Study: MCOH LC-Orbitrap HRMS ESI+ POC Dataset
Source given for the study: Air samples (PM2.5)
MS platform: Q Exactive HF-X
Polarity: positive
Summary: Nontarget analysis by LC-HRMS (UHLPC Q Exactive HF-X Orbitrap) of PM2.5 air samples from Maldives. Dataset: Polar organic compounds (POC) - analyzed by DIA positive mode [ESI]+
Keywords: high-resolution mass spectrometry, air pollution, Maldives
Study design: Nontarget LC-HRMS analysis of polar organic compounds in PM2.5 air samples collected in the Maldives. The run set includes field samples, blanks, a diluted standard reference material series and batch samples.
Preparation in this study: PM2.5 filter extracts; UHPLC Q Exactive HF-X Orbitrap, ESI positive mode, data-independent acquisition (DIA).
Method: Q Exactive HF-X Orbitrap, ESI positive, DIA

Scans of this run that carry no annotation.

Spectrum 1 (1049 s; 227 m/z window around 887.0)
[71.0857, 28];[73.0470, 53];[79.0592, 12];[80.9554, 13];[81.0774, 47];[83.0932, 34];[85.1081, 19];[86.1034, 14];[89.0659, 12];[91.0627, 79];[93.0743, 20];[95.0900, 66];[97.1047, 28];[105.0713, 13];[107.0870, 22];[109.1014, 52];[111.1170, 13];[119.0858, 14];[121.1014, 25];[123.1171, 27];[128.9537, 72];[133.1013, 14];[135.1170, 19];[149.0452, 18];[164.9209, 31];[167.0557, 66];[184.0737, 38];[225.0434, 24];[237.0797, 100];[238.0799, 18];[239.0954, 26];[249.1577, 24];[285.0101, 17];[299.0621, 30];[355.0704, 12];[441.2981, 37]

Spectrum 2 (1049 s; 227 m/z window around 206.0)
[51.0233, 5];[53.0390, 6];[55.0182, 3];[55.0546, 21];[57.0702, 7];[59.0494, 7];[59.0606, 3];[62.9820, 16];[65.0388, 8];[67.0544, 7];[69.0700, 5];[77.0410, 4];[78.9992, 29];[79.0591, 8];[81.0773, 6];[83.0931, 10];[87.0501, 3];[91.0595, 8];[93.0742, 4];[95.0535, 12];[95.0899, 6];[98.9876, 15];[100.0791, 4];[100.1155, 100];[101.1178, 7];[105.0348, 3];[105.0461, 5];[105.0711, 3];[107.0504, 16];[107.0869, 3];[109.1012, 4];[111.0206, 5];[111.0441, 3];[149.0234, 10];[149.0598, 5];[181.0859, 5]

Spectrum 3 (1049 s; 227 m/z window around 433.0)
[55.0546, 100];[57.0702, 36];[62.9820, 6];[67.0544, 24];[69.0700, 19];[71.0856, 33];[73.0469, 8];[79.0591, 12];[81.0773, 27];[82.0726, 10];[83.0567, 8];[83.0931, 36];[85.1080, 20];[91.0595, 9];[91.0626, 6];[93.0742, 10];[95.0899, 24];[97.1046, 10];[98.9876, 33];[100.0791, 9];[100.1155, 72];[105.0712, 8];[107.0504, 16];[107.0868, 6];[109.1013, 15];[111.0442, 12];[111.1169, 9];[121.1013, 6];[123.1169, 9];[149.0235, 29];[149.0598, 8];[167.0703, 7];[182.1541, 16];[210.1490, 17];[227.1753, 8];[343.3068, 7]

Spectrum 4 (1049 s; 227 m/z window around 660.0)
[55.0546, 15];[57.0702, 14];[67.0544, 8];[69.0700, 11];[71.0856, 6];[73.0469, 100];[81.0773, 13];[83.0931, 15];[91.0626, 56];[95.0899, 13];[100.1156, 54];[107.0504, 5];[109.1013, 8];[111.0442, 7];[128.0707, 7];[149.0450, 41];[167.0556, 39];[182.1541, 28];[209.1650, 11];[210.1490, 19];[225.0430, 26];[239.0950, 17];[281.0514, 10];[283.0308, 9];[285.0100, 12];[299.0618, 57];[300.0622, 14];[301.0587, 8];[344.9765, 13];[355.0701, 7];[359.0285, 6];[429.0891, 12];[430.0897, 5];[503.1078, 19];[504.1082, 9];[505.1061, 6]

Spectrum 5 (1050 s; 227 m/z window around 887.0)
[71.0857, 26];[73.0470, 52];[80.9554, 12];[81.0774, 49];[83.0932, 34];[85.1081, 21];[86.1034, 14];[89.0660, 12];[91.0627, 80];[93.0743, 19];[95.0900, 67];[97.1047, 28];[105.0713, 12];[107.0870, 21];[109.1014, 52];[111.1171, 12];[119.0858, 15];[121.1014, 25];[123.1171, 26];[128.9537, 73];[133.1013, 14];[135.1171, 18];[149.0452, 18];[149.1328, 12];[164.9209, 31];[167.0558, 67];[184.0737, 37];[223.0642, 12];[225.0434, 24];[237.0797, 100];[238.0800, 18];[239.0953, 24];[249.1578, 21];[285.0102, 17];[299.0622, 30];[441.2983, 37]

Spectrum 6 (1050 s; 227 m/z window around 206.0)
[50.0155, 3];[51.0234, 5];[53.0390, 7];[55.0182, 3];[55.0546, 22];[57.0702, 8];[59.0495, 7];[62.9293, 3];[62.9820, 17];[65.0388, 8];[67.0544, 8];[69.0700, 6];[77.0410, 4];[78.9992, 29];[79.0591, 8];[81.0773, 7];[83.0931, 11];[91.0595, 9];[93.0742, 4];[95.0535, 12];[95.0899, 6];[98.9876, 15];[100.0792, 3];[100.1156, 100];[101.1178, 6];[105.0461, 5];[105.0712, 3];[107.0505, 16];[107.0869, 4];[109.1013, 3];[111.0206, 5];[111.0441, 4];[149.0235, 9];[149.0600, 5];[163.0390, 3];[181.0861, 6]

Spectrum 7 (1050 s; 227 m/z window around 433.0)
[55.0546, 100];[56.0579, 5];[57.0702, 39];[62.9820, 6];[67.0544, 28];[69.0700, 21];[71.0857, 35];[73.0469, 8];[79.0591, 13];[81.0773, 29];[82.0727, 11];[83.0567, 10];[83.0931, 37];[85.1080, 23];[91.0595, 11];[91.0626, 6];[93.0742, 10];[95.0899, 27];[97.1046, 12];[98.9877, 34];[100.0792, 9];[100.1156, 73];[105.0712, 9];[107.0505, 17];[107.0869, 7];[109.1013, 17];[111.0442, 12];[111.1169, 9];[121.1013, 6];[123.1169, 11];[149.0235, 31];[149.0599, 8];[182.1542, 15];[210.1491, 21];[227.1757, 8];[343.3070, 8]

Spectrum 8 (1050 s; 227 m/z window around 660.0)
[55.0546, 13];[57.0702, 13];[67.0544, 9];[69.0701, 11];[71.0856, 7];[73.0469, 100];[74.0465, 5];[81.0773, 13];[83.0931, 15];[91.0626, 56];[95.0899, 15];[100.1156, 58];[107.0505, 6];[109.1013, 8];[111.0442, 7];[128.0707, 7];[149.0450, 42];[167.0556, 40];[182.1542, 29];[209.1651, 13];[210.1491, 18];[225.0431, 26];[239.0951, 17];[281.0512, 9];[283.0309, 10];[285.0102, 12];[299.0619, 59];[300.0622, 15];[301.0587, 9];[344.9764, 13];[355.0701, 7];[359.0287, 6];[429.0891, 12];[503.1078, 19];[504.1082, 9];[505.1060, 6]

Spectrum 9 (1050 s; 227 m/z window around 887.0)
[71.0857, 29];[73.0470, 58];[79.0592, 13];[81.0774, 50];[83.0932, 34];[85.1081, 23];[86.1034, 14];[89.0660, 13];[91.0627, 85];[93.0743, 21];[95.0900, 67];[97.1047, 29];[105.0713, 13];[107.0870, 24];[109.1014, 52];[111.1171, 13];[119.0858, 14];[121.1015, 25];[123.1171, 28];[128.9538, 74];[133.1014, 15];[135.1171, 18];[149.0453, 19];[149.1328, 13];[164.9210, 31];[167.0558, 67];[184.0738, 38];[223.0641, 13];[225.0434, 27];[237.0798, 100];[238.0802, 17];[239.0952, 26];[249.1579, 22];[285.0102, 18];[299.0622, 31];[441.2983, 36]

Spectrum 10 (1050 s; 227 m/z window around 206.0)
[51.0234, 5];[53.0026, 3];[53.0390, 7];[55.0182, 3];[55.0546, 21];[57.0702, 8];[59.0495, 7];[62.9293, 3];[62.9820, 16];[65.0388, 7];[67.0545, 7];[69.0700, 6];[78.9992, 27];[79.0591, 8];[81.0774, 7];[83.0931, 10];[91.0595, 8];[93.0743, 5];[95.0536, 13];[95.0899, 5];[98.9877, 14];[100.0792, 4];[100.1156, 100];[101.1179, 7];[105.0349, 3];[105.0461, 4];[105.0712, 4];[107.0505, 15];[107.0868, 3];[109.1013, 3];[111.0206, 5];[111.0442, 3];[149.0235, 10];[149.0599, 5];[163.0391, 4];[181.0861, 5]

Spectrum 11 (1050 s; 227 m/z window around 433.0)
[55.0546, 100];[57.0702, 36];[62.9820, 7];[67.0544, 26];[69.0701, 22];[71.0857, 34];[73.0469, 9];[79.0591, 14];[81.0773, 27];[82.0727, 12];[83.0568, 11];[83.0931, 38];[85.1080, 21];[91.0595, 10];[91.0627, 6];[93.0742, 10];[95.0900, 25];[97.1047, 11];[98.9877, 30];[100.0792, 9];[100.1156, 71];[105.0712, 8];[107.0505, 17];[107.0868, 6];[109.1014, 15];[111.0442, 13];[111.1170, 8];[121.1014, 6];[123.1170, 7];[149.0235, 29];[149.0599, 8];[167.0703, 5];[182.1542, 17];[210.1492, 17];[227.1756, 8];[343.3073, 8]

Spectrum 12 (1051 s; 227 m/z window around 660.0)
[55.0546, 14];[57.0702, 14];[67.0545, 9];[69.0701, 12];[71.0857, 6];[73.0469, 100];[81.0774, 12];[83.0932, 16];[91.0627, 57];[93.0742, 5];[95.0900, 14];[100.1156, 59];[107.0505, 6];[109.1014, 8];[111.0442, 8];[128.0708, 7];[149.0451, 42];[167.0557, 38];[182.1543, 29];[209.1651, 12];[210.1492, 20];[225.0432, 27];[239.0952, 19];[281.0514, 9];[283.0309, 10];[285.0103, 12];[299.0620, 59];[300.0623, 15];[301.0592, 9];[344.9767, 13];[355.0703, 7];[359.0288, 6];[429.0892, 14];[503.1080, 21];[504.1089, 10];[505.1063, 7]
